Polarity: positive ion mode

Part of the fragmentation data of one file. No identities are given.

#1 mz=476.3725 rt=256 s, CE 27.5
productMz = [74.096, 85.028, 433.232, 476.375];
abundance = [100, 70, 71, 71];

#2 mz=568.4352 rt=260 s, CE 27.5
productMz = [102.128, 184.073];
abundance = [100, 19];

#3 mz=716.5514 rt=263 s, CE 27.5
productMz = [89.060, 184.073];
abundance = [28, 100];

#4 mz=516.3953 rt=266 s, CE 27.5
productMz = [68.965, 133.101, 292.198];
abundance = [56, 100, 52];

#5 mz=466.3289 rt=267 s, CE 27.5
productMz = [69.148, 105.070, 133.101];
abundance = [29, 39, 100];

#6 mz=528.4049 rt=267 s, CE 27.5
productMz = [133.101, 291.195];
abundance = [74, 100];

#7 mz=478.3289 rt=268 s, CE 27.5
productMz = [86.096, 478.329];
abundance = [71, 100];

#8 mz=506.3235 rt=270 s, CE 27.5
productMz = [69.132];
abundance = [100];

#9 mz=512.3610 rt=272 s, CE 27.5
productMz = [89.059, 104.107, 184.073];
abundance = [100, 90, 91];

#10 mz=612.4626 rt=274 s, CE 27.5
productMz = [68.908, 102.128];
abundance = [43, 100];

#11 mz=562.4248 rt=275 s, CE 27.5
productMz = [69.049, 74.096];
abundance = [37, 100];

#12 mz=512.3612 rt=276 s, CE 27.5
productMz = [104.107, 184.073];
abundance = [81, 100];
